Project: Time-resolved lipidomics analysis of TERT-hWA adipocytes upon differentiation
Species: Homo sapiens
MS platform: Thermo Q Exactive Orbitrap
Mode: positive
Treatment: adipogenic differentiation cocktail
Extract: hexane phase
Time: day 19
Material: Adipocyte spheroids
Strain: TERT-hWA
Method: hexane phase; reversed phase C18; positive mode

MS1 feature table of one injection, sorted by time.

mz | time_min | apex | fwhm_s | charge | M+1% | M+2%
583.8799 | 32.59 | 2.8e5 | 16 | - | - | -
896.7971 | 32.59 | 2.8e5 | 13 | - | - | -
765.8376 | 32.59 | 2.6e5 | 11 | - | - | -
612.8796 | 32.59 | 2.4e5 | 16 | 1 | 25 | -
365.1059 | 32.59 | 2.3e5 | 13 | - | - | -
558.8577 | 32.59 | 2.2e5 | 50 | - | - | -
964.7850 | 32.59 | 2.1e5 | 11 | - | - | -
719.8551 | 32.59 | 1.9e5 | 11 | - | - | -
651.8672 | 32.59 | 1.9e5 | 16 | - | - | -
694.8324 | 32.59 | 1.8e5 | 11 | - | - | -
680.8669 | 32.59 | 1.8e5 | 13 | - | - | -
626.8450 | 32.59 | 1.7e5 | 16 | - | - | -
277.9105 | 32.59 | 1.5e5 | 21 | - | - | -
379.2493 | 32.59 | 1.4e5 | 8 | - | - | -
748.8544 | 32.59 | 1.3e5 | 16 | - | - | -
762.8205 | 32.59 | 1.2e5 | 13 | - | - | -
787.8404 | 32.59 | 1.2e5 | 11 | - | - | -
830.8096 | 32.59 | 1.2e5 | 8 | - | - | -
355.2816 | 32.59 | 1.1e5 | 24 | - | - | -
816.8422 | 32.59 | 1.1e5 | 13 | - | - | -
923.8160 | 32.59 | 1.1e5 | 11 | - | - | -
488.9563 | 32.59 | 1.1e5 | 110 | - | - | -
1100.7584 | 32.59 | 1.0e5 | 11 | - | - | -
311.2563 | 32.59 | 1.0e5 | 674 | - | - | -
332.3314 | 32.59 | 1.0e5 | 34 | - | - | -
884.8300 | 32.59 | 9.9e4 | 11 | - | - | -
399.3086 | 32.59 | 9.8e4 | 227 | - | - | -
313.2356 | 32.59 | 8.9e4 | 722 | - | - | -
481.8729 | 32.59 | 8.7e4 | 11 | - | - | -
368.4253 | 32.59 | 8.6e4 | 11 | - | - | -
304.3002 | 32.59 | 7.7e4 | 71 | - | - | -
402.3583 | 32.59 | 6.9e4 | 53 | - | - | -
269.0746 | 32.59 | 6.6e4 | 618 | - | - | -
429.3194 | 32.59 | 6.4e4 | 53 | - | - | -
317.1941 | 32.59 | 6.2e4 | 55 | - | - | -
432.2812 | 32.59 | 5.1e4 | 32 | - | - | -
253.1209 | 32.59 | 4.3e4 | 19 | - | - | -
731.8436 | 32.64 | 2.9e5 | 11 | - | - | -
669.3721 | 32.64 | 2.7e5 | 8 | - | - | -
257.1361 | 32.64 | 2.7e5 | 16 | - | - | -
907.3286 | 32.64 | 2.7e5 | 8 | 2 | 168 | -
284.3315 | 32.64 | 2.7e5 | 16 | 1 | 25 | -
1144.7840 | 32.64 | 2.5e5 | 8 | - | - | -
703.3656 | 32.64 | 2.5e5 | 8 | - | - | -
697.8507 | 32.64 | 2.4e5 | 13 | - | - | -
259.1519 | 32.64 | 2.4e5 | 150 | - | - | -
270.9779 | 32.64 | 2.3e5 | 13 | - | - | -
867.8185 | 32.64 | 2.3e5 | 11 | - | - | -
663.8561 | 32.64 | 1.9e5 | 11 | - | - | -
457.2777 | 32.64 | 1.8e5 | 37 | - | - | -
975.3155 | 32.64 | 1.7e5 | 8 | 2 | 158 | -
1043.3036 | 32.64 | 1.7e5 | 8 | 2 | 118 | -
315.1781 | 32.64 | 1.7e5 | 29 | - | - | -
941.3225 | 32.64 | 1.6e5 | 11 | - | - | -
847.3324 | 32.64 | 1.5e5 | 8 | - | - | -
413.8854 | 32.64 | 1.5e5 | 13 | - | - | -
1009.3104 | 32.64 | 1.5e5 | 8 | - | - | -
1003.7921 | 32.64 | 1.4e5 | 8 | - | - | -
629.8637 | 32.64 | 1.4e5 | 11 | - | - | -
635.3777 | 32.64 | 1.3e5 | 8 | - | - | -
261.1312 | 32.64 | 1.3e5 | 16 | - | - | -
331.2099 | 32.64 | 1.3e5 | 8 | - | - | -
359.2407 | 32.64 | 1.3e5 | 26 | - | - | -
345.8978 | 32.64 | 1.2e5 | 19 | - | - | -
1032.7720 | 32.64 | 1.2e5 | 11 | - | - | -
474.9408 | 32.64 | 1.1e5 | 11 | - | - | -
467.3017 | 32.64 | 1.1e5 | 8 | - | - | -
406.9529 | 32.64 | 1.1e5 | 16 | - | - | -
301.1623 | 32.64 | 1.1e5 | 37 | - | - | -
489.3152 | 32.64 | 1.1e5 | 11 | - | - | -
881.3261 | 32.64 | 9.6e4 | 11 | - | - | -
1017.3004 | 32.64 | 9.2e4 | 11 | - | - | -
271.1528 | 32.64 | 8.9e4 | 319 | - | - | -
915.3174 | 32.64 | 8.9e4 | 11 | - | - | -
902.8122 | 32.64 | 8.8e4 | 11 | - | - | -
759.8524 | 32.64 | 8.8e4 | 8 | - | - | -
949.3122 | 32.64 | 8.3e4 | 11 | - | - | -
549.8607 | 32.64 | 8.1e4 | 11 | - | - | -
793.8466 | 32.64 | 7.7e4 | 11 | - | - | -
414.1836 | 32.64 | 7.5e4 | 322 | - | - | -
271.1894 | 32.64 | 7.1e4 | 166 | - | - | -
861.8352 | 32.64 | 6.8e4 | 13 | - | - | -
745.3497 | 32.64 | 6.7e4 | 11 | - | - | -
254.1866 | 32.64 | 5.6e4 | 11 | - | - | -
351.0996 | 32.68 | 2.9e5 | 19 | - | - | -
718.8382 | 32.68 | 2.8e5 | 13 | - | - | -
572.8466 | 32.68 | 2.7e5 | 11 | - | - | -
812.8324 | 32.68 | 2.6e5 | 13 | - | - | -
778.8388 | 32.68 | 2.3e5 | 13 | 2 | 62 | -
880.8194 | 32.68 | 2.3e5 | 11 | - | - | -
786.8258 | 32.68 | 2.1e5 | 13 | - | - | -
744.8451 | 32.68 | 2.1e5 | 13 | - | - | -
854.8133 | 32.68 | 2.0e5 | 11 | 1 | 62 | -
640.8342 | 32.68 | 2.0e5 | 19 | - | - | -
317.1152 | 32.68 | 2.0e5 | 42 | - | - | -
914.8140 | 32.68 | 2.0e5 | 11 | - | - | -
710.8512 | 32.68 | 2.0e5 | 11 | - | - | -
948.8077 | 32.68 | 1.9e5 | 11 | - | - | -
708.8209 | 32.68 | 1.7e5 | 19 | - | - | -
346.0097 | 32.68 | 1.7e5 | 11 | - | - | -
676.8578 | 32.68 | 1.6e5 | 11 | - | - | -
776.8072 | 32.68 | 1.6e5 | 19 | - | - | -
922.8011 | 32.68 | 1.6e5 | 11 | - | - | -
255.9783 | 32.68 | 1.5e5 | 8 | - | - | -
990.7883 | 32.68 | 1.5e5 | 11 | - | - | -
264.9286 | 32.68 | 1.3e5 | 8 | - | - | -
739.8344 | 32.68 | 1.3e5 | 13 | - | - | -
875.8094 | 32.68 | 1.3e5 | 11 | 1 | 42 | -
807.8213 | 32.68 | 1.2e5 | 13 | 1 | 71 | -
773.8283 | 32.68 | 1.2e5 | 11 | - | - | -
841.8160 | 32.68 | 1.2e5 | 11 | - | - | -
671.8474 | 32.68 | 1.1e5 | 8 | 1 | 64 | -
468.8914 | 32.68 | 9.6e4 | 8 | - | - | -
1011.7836 | 32.68 | 8.9e4 | 8 | - | - | -
909.8019 | 32.68 | 8.7e4 | 11 | - | - | -
1126.7640 | 32.68 | 8.3e4 | 11 | - | - | -
844.7938 | 32.68 | 8.1e4 | 22 | - | - | -
983.3068 | 32.68 | 7.9e4 | 11 | - | - | -
912.7805 | 32.68 | 7.8e4 | 19 | - | - | -
353.2550 | 32.68 | 5.9e4 | 8 | - | - | -
980.7670 | 32.73 | 6.1e4 | 13 | - | - | -
315.0845 | 32.73 | 5.7e4 | 11 | - | - | -
269.1976 | 32.73 | 5.7e4 | 13 | - | - | -
415.2426 | 32.73 | 5.4e4 | 11 | - | - | -
781.8166 | 32.73 | 4.1e4 | 11 | - | - | -
271.0331 | 32.77 | 2.3e5 | 30 | - | - | -
283.2132 | 32.77 | 6.7e4 | 13 | - | - | -
252.1600 | 32.82 | 3.8e4 | 30 | - | - | -
285.0488 | 32.82 | 3.7e4 | 27 | - | - | -
355.0121 | 32.86 | 8.0e4 | 24 | - | - | -
510.8582 | 32.86 | 7.8e4 | 16 | - | - | -
646.8329 | 32.86 | 5.2e4 | 16 | - | - | -
714.8206 | 32.86 | 5.1e4 | 14 | - | - | -
357.0088 | 32.86 | 4.3e4 | 27 | - | - | -
782.8081 | 32.86 | 4.1e4 | 14 | - | - | -
444.8656 | 32.86 | 3.9e4 | 16 | - | - | -
850.7965 | 32.86 | 3.2e4 | 14 | - | - | -
359.0076 | 32.86 | 2.9e4 | 24 | - | - | -
409.9216 | 32.86 | 2.6e4 | 25 | - | - | -
918.7844 | 32.86 | 2.4e4 | 14 | - | - | -
580.8409 | 32.86 | 2.3e4 | 13 | - | - | -
648.8280 | 32.86 | 1.9e4 | 11 | - | - | -
614.8814 | 32.86 | 1.8e4 | 13 | - | - | -
712.8206 | 32.86 | 1.8e4 | 16 | - | - | -
305.2451 | 32.86 | 1.2e4 | 27 | - | - | -
306.8952 | 32.91 | 1.0e5 | 22 | - | - | -
442.8705 | 32.91 | 9.8e4 | 16 | - | - | -
374.8828 | 32.91 | 7.8e4 | 19 | - | - | -
578.8457 | 32.91 | 6.6e4 | 16 | - | - | -
308.8907 | 32.91 | 3.7e4 | 22 | - | - | -
512.8535 | 32.91 | 3.0e4 | 16 | - | - | -
376.8781 | 32.91 | 3.0e4 | 19 | - | - | -
764.8340 | 32.91 | 2.8e4 | 22 | - | - | -
588.8207 | 32.91 | 2.4e4 | 22 | - | - | -
832.8224 | 32.91 | 2.0e4 | 16 | - | - | -
410.9170 | 32.91 | 2.0e4 | 19 | - | - | -
478.9053 | 32.91 | 1.7e4 | 19 | - | - | -
546.8931 | 32.91 | 1.6e4 | 13 | - | - | -
371.8856 | 32.91 | 1.4e4 | 25 | - | - | -
534.8672 | 32.91 | 1.2e4 | 19 | - | - | -
696.8473 | 32.95 | 3.2e4 | 22 | - | - | -
576.8458 | 32.95 | 2.7e4 | 22 | - | - | -
277.1764 | 32.95 | 2.6e4 | 33 | - | - | -
686.8267 | 32.95 | 2.4e4 | 19 | - | - | -
274.9426 | 32.95 | 2.2e4 | 30 | - | - | -
516.8153 | 32.95 | 2.2e4 | 19 | - | - | -
303.8978 | 32.95 | 2.2e4 | 22 | - | - | -
822.7999 | 32.95 | 2.1e4 | 14 | - | - | -
439.8735 | 32.95 | 2.1e4 | 16 | - | - | -
273.9459 | 32.95 | 2.0e4 | 25 | - | - | -
644.8334 | 32.95 | 2.0e4 | 19 | - | - | -
652.7902 | 32.95 | 1.8e4 | 16 | - | - | -
507.8614 | 32.95 | 1.6e4 | 11 | - | - | -
342.9295 | 32.95 | 1.6e4 | 24 | - | - | -
466.8795 | 32.95 | 1.5e4 | 19 | - | - | -
575.8489 | 32.95 | 1.4e4 | 11 | - | - | -
720.7776 | 32.95 | 1.4e4 | 14 | - | - | -
630.8066 | 32.95 | 1.3e4 | 16 | - | - | -
782.7641 | 32.95 | 1.3e4 | 11 | - | - | -
437.8754 | 32.95 | 1.1e4 | 11 | - | - | -
766.7770 | 32.95 | 1.0e4 | 11 | - | - | -
290.1604 | 32.95 | 9.8e3 | 85 | - | - | -
560.8729 | 33.00 | 5.7e4 | 22 | - | - | -
628.8602 | 33.00 | 4.1e4 | 19 | - | - | -
550.8525 | 33.00 | 3.9e4 | 22 | - | - | -
508.8586 | 33.00 | 3.2e4 | 24 | - | - | -
384.8575 | 33.00 | 3.2e4 | 33 | - | - | -
448.8273 | 33.00 | 2.4e4 | 25 | - | - | -
754.8140 | 33.00 | 2.3e4 | 16 | - | - | -
494.8316 | 33.00 | 2.1e4 | 22 | - | - | -
714.7789 | 33.00 | 1.9e4 | 16 | - | - | -
341.9339 | 33.00 | 1.9e4 | 27 | - | - | -
584.8027 | 33.00 | 1.7e4 | 19 | - | - | -
562.8195 | 33.00 | 1.7e4 | 16 | - | - | -
450.8233 | 33.00 | 1.2e4 | 14 | - | - | -
454.9135 | 33.00 | 1.1e4 | 19 | - | - | -
369.8877 | 33.00 | 9.7e3 | 11 | - | - | -
254.1395 | 33.00 | 9.2e3 | 33 | - | - | -
492.8855 | 33.04 | 8.7e4 | 27 | - | - | -
482.8654 | 33.04 | 4.5e4 | 25 | - | - | -
510.8163 | 33.04 | 4.1e4 | 22 | - | - | -
316.8700 | 33.04 | 3.3e4 | 35 | - | - | -
618.8396 | 33.04 | 2.9e4 | 22 | - | - | -
358.8548 | 33.04 | 2.9e4 | 36 | - | - | -
578.8046 | 33.04 | 2.8e4 | 19 | - | - | -
380.8395 | 33.04 | 2.6e4 | 30 | - | - | -
634.8188 | 33.04 | 2.5e4 | 25 | - | - | -
426.8435 | 33.04 | 2.4e4 | 30 | - | - | -
702.8052 | 33.04 | 2.3e4 | 16 | - | - | -
646.7930 | 33.04 | 2.2e4 | 16 | - | - | -
770.7928 | 33.04 | 1.9e4 | 16 | - | - | -
582.8032 | 33.04 | 1.7e4 | 27 | - | - | -
674.8542 | 33.04 | 1.3e4 | 16 | - | - | -
360.8515 | 33.04 | 1.2e4 | 25 | - | - | -
302.8918 | 33.04 | 1.1e4 | 11 | - | - | -
386.9259 | 33.04 | 1.1e4 | 19 | - | - | -
522.9007 | 33.04 | 9.6e3 | 11 | - | - | -
374.8401 | 33.09 | 7.2e4 | 30 | - | - | -
442.8282 | 33.09 | 5.4e4 | 25 | - | - | -
414.8779 | 33.09 | 4.7e4 | 30 | 1 | 17 | -
566.8305 | 33.09 | 4.0e4 | 30 | - | - | -
312.8520 | 33.09 | 1.9e4 | 49 | - | - | -
606.8671 | 33.09 | 1.6e4 | 25 | - | - | -
556.8072 | 33.09 | 1.6e4 | 25 | - | - | -
624.7956 | 33.09 | 1.4e4 | 14 | - | - | -
398.8917 | 33.09 | 1.3e4 | 19 | - | - | -
330.9038 | 33.09 | 1.2e4 | 27 | - | - | -
650.7911 | 33.09 | 1.2e4 | 16 | - | - | -
262.9163 | 33.09 | 1.1e4 | 27 | - | - | -
458.8021 | 33.09 | 1.0e4 | 14 | - | - | -
318.9384 | 33.09 | 1.0e4 | 30 | - | - | -
385.8737 | 33.09 | 9.8e3 | 16 | - | - | -
317.8864 | 33.09 | 9.4e3 | 25 | - | - | -
348.8866 | 33.09 | 9.4e3 | 16 | - | - | -
692.7822 | 33.09 | 9.2e3 | 14 | - | - | -
314.8472 | 33.09 | 8.4e3 | 36 | - | - | -
776.7513 | 33.09 | 8.4e3 | 11 | - | - | -
346.8894 | 33.13 | 6.9e4 | 27 | - | - | -
470.8920 | 33.13 | 2.9e4 | 36 | - | - | -
538.8791 | 33.13 | 2.3e4 | 27 | - | - | -
322.8264 | 33.13 | 1.6e4 | 36 | - | - | -
640.7755 | 33.13 | 1.3e4 | 28 | - | - | -
390.8142 | 33.13 | 1.3e4 | 25 | - | - | -
520.7725 | 33.13 | 1.3e4 | 39 | - | - | -
680.8109 | 33.13 | 1.0e4 | 25 | - | - | -
504.8424 | 33.13 | 9.8e3 | 36 | - | - | -
377.8416 | 33.13 | 8.7e3 | 47 | - | - | -
748.7975 | 33.13 | 8.5e3 | 11 | - | - | -
472.8368 | 33.13 | 8.4e3 | 14 | - | - | -
278.9016 | 33.18 | 6.8e4 | 55 | - | - | -
402.9035 | 33.18 | 3.8e4 | 58 | 1 | 23 | -
352.8463 | 33.18 | 3.5e4 | 41 | - | - | -
420.8343 | 33.18 | 2.1e4 | 27 | - | - | -
612.8228 | 33.18 | 1.6e4 | 44 | - | - | -
432.8000 | 33.18 | 1.4e4 | 30 | - | - | -
516.7730 | 33.18 | 1.2e4 | 22 | - | - | -
386.7959 | 33.18 | 1.2e4 | 36 | - | - | -
404.8487 | 33.18 | 1.1e4 | 22 | - | - | -
312.1661 | 33.18 | 1.1e4 | 104 | - | - | -
308.8483 | 33.18 | 1.0e4 | 39 | - | - | -
500.7882 | 33.18 | 9.4e3 | 14 | - | - | -
764.7758 | 33.18 | 9.2e3 | 22 | - | - | -
270.9717 | 33.22 | 3.0e4 | 60 | - | - | -
476.8490 | 33.22 | 2.6e4 | 36 | - | - | -
448.7852 | 33.22 | 1.3e4 | 28 | - | - | -
696.7883 | 33.22 | 1.1e4 | 30 | - | - | -
436.8544 | 33.22 | 1.1e4 | 60 | - | - | -
309.8546 | 33.22 | 8.2e3 | 22 | - | - | -
280.8988 | 33.27 | 1.3e4 | 49 | - | - | -
285.8911 | 33.27 | 1.0e4 | 52 | - | - | -
472.7955 | 33.27 | 1.0e4 | 28 | - | - | -
394.9737 | 33.27 | 9.5e3 | 38 | - | - | -
414.8173 | 33.27 | 7.9e3 | 22 | - | - | -
334.9156 | 33.32 | 2.9e4 | 71 | - | - | -
330.8636 | 33.32 | 2.7e4 | 60 | - | - | -
408.8609 | 33.32 | 1.9e4 | 36 | - | - | -
482.8040 | 33.32 | 1.2e4 | 47 | - | - | -
546.7541 | 33.32 | 1.2e4 | 22 | - | - | -
634.7578 | 33.32 | 1.1e4 | 79 | - | - | -
618.7784 | 33.32 | 1.0e4 | 22 | - | - | -
341.9784 | 33.32 | 8.8e3 | 30 | - | - | -
366.8084 | 33.32 | 8.7e3 | 33 | - | - | -
384.8327 | 33.32 | 8.7e3 | 63 | - | - | -
274.2384 | 33.32 | 8.6e3 | 38 | - | - | -
265.1808 | 33.32 | 8.1e3 | 19 | - | - | -
644.7741 | 33.32 | 7.7e3 | 22 | - | - | -
381.8994 | 33.36 | 1.7e4 | 58 | - | - | -
373.9686 | 33.36 | 9.5e3 | 22 | - | - | -
258.9301 | 33.41 | 1.3e4 | 79 | - | - | -
368.8659 | 33.41 | 1.1e4 | 55 | - | - | -
420.9012 | 33.41 | 9.5e3 | 36 | - | - | -
702.7461 | 33.41 | 7.4e3 | 19 | - | - | -
400.9301 | 33.45 | 1.5e4 | 52 | - | - | -
307.9548 | 33.45 | 1.5e4 | 82 | - | - | -
300.0249 | 33.45 | 1.4e4 | 71 | - | - | -
538.8187 | 33.45 | 1.0e4 | 36 | - | - | -
251.9406 | 33.45 | 9.6e3 | 41 | - | - | -
624.7340 | 33.45 | 7.4e3 | 16 | - | - | -
326.9864 | 33.50 | 1.8e4 | 58 | - | - | -
368.8111 | 33.50 | 7.3e3 | 14 | - | - | -
464.8754 | 33.55 | 8.8e3 | 49 | - | - | -
315.2731 | 33.59 | 8.4e3 | 50 | - | - | -
439.8299 | 33.64 | 1.4e4 | 95 | - | - | -
341.9052 | 33.64 | 9.3e3 | 66 | - | - | -
447.2840 | 33.64 | 9.1e3 | 52 | - | - | -
298.0640 | 33.64 | 9.0e3 | 55 | - | - | -
268.1919 | 33.64 | 7.3e3 | 19 | - | - | -
258.2435 | 33.68 | 8.3e3 | 33 | - | - | -
283.8674 | 33.68 | 8.1e3 | 68 | - | - | -
313.9113 | 33.68 | 7.8e3 | 30 | - | - | -
584.6999 | 33.73 | 1.1e4 | 57 | - | - | -
280.9940 | 33.73 | 7.6e3 | 27 | - | - | -
496.7699 | 33.77 | 1.2e4 | 82 | - | - | -
396.8699 | 33.77 | 8.7e3 | 46 | - | - | -
351.9868 | 33.77 | 8.4e3 | 33 | - | - | -
690.7714 | 33.77 | 7.9e3 | 41 | - | - | -
353.0002 | 33.77 | 7.7e3 | 27 | - | - | -
572.7278 | 33.77 | 7.7e3 | 25 | - | - | -
414.7765 | 33.77 | 7.3e3 | 14 | - | - | -
376.8211 | 33.82 | 1.4e4 | 71 | - | - | -
484.8952 | 33.82 | 9.8e3 | 68 | - | - | -
348.9202 | 33.82 | 9.5e3 | 71 | - | - | -
606.8058 | 33.82 | 9.5e3 | 47 | - | - | -
570.7692 | 33.82 | 9.3e3 | 65 | - | - | -
311.9738 | 33.82 | 8.3e3 | 33 | - | - | -
329.3253 | 33.82 | 7.7e3 | 30 | - | - | -
562.7582 | 33.82 | 6.9e3 | 22 | - | - | -
436.8787 | 33.87 | 1.4e4 | 55 | - | - | -
403.8327 | 33.87 | 1.4e4 | 85 | - | - | -
622.7840 | 33.87 | 1.1e4 | 82 | - | - | -
337.8907 | 33.87 | 1.0e4 | 74 | - | - | -
618.7735 | 33.87 | 9.1e3 | 46 | - | - | -
273.1088 | 33.87 | 8.4e3 | 33 | - | - | -
313.8707 | 33.87 | 7.8e3 | 46 | - | - | -
371.8657 | 33.91 | 9.2e3 | 49 | - | - | -
480.8521 | 33.96 | 1.2e4 | 82 | - | - | -
360.2387 | 33.96 | 1.1e4 | 107 | - | - | -
463.8908 | 33.96 | 1.1e4 | 76 | - | - | -
557.3498 | 33.96 | 1.0e4 | 63 | - | - | -
500.7263 | 33.96 | 9.8e3 | 87 | - | - | -
296.8746 | 33.96 | 9.5e3 | 85 | - | - | -
543.8438 | 33.96 | 8.7e3 | 25 | - | - | -
342.2648 | 33.96 | 7.4e3 | 44 | - | - | -
266.2121 | 34.00 | 8.3e3 | 19 | - | - | -
298.2467 | 34.00 | 8.0e3 | 44 | - | - | -
254.1759 | 34.00 | 7.9e3 | 96 | - | - | -
388.3431 | 34.00 | 7.9e3 | 30 | - | - | -
331.9745 | 34.05 | 1.0e4 | 73 | - | - | -
491.8122 | 34.09 | 1.2e4 | 55 | - | - | -
388.9388 | 34.09 | 7.9e3 | 24 | - | - | -
520.7720 | 34.09 | 7.6e3 | 19 | - | - | -
347.8996 | 34.14 | 9.6e3 | 44 | - | - | -
433.8206 | 34.14 | 9.1e3 | 71 | - | - | -
609.3811 | 34.14 | 8.8e3 | 19 | - | - | -
387.8472 | 34.14 | 8.4e3 | 16 | - | - | -
374.2546 | 34.14 | 8.4e3 | 41 | - | - | -
578.7453 | 34.14 | 7.4e3 | 22 | - | - | -
432.2390 | 34.18 | 8.6e3 | 55 | - | - | -
485.3599 | 34.18 | 7.3e3 | 14 | - | - | -
257.9332 | 34.23 | 8.8e3 | 87 | - | - | -
538.1642 | 34.27 | 1.0e4 | 52 | - | - | -
316.1759 | 34.27 | 7.8e3 | 68 | - | - | -
391.9200 | 34.27 | 7.7e3 | 33 | - | - | -
634.8199 | 34.32 | 7.7e3 | 19 | - | - | -
389.1676 | 34.36 | 1.0e4 | 25 | - | - | -
346.2595 | 34.36 | 9.8e3 | 79 | - | - | -
330.1918 | 34.36 | 9.5e3 | 93 | - | - | -
582.7429 | 34.36 | 9.0e3 | 71 | - | - | -
490.8101 | 34.46 | 8.3e3 | 33 | - | - | -
492.8636 | 34.50 | 7.8e3 | 55 | - | - | -
344.2076 | 34.59 | 1.0e4 | 112 | - | - | -
543.8436 | 34.59 | 8.6e3 | 22 | - | - | -
432.8797 | 34.64 | 8.7e3 | 60 | - | - | -
582.8026 | 34.68 | 9.5e3 | 19 | - | - | -
360.3113 | 34.68 | 7.7e3 | 19 | - | - | -
609.3809 | 34.73 | 8.8e3 | 14 | - | - | -
348.2751 | 34.77 | 1.1e4 | 98 | - | - | -
485.3595 | 34.77 | 8.1e3 | 13 | - | - | -
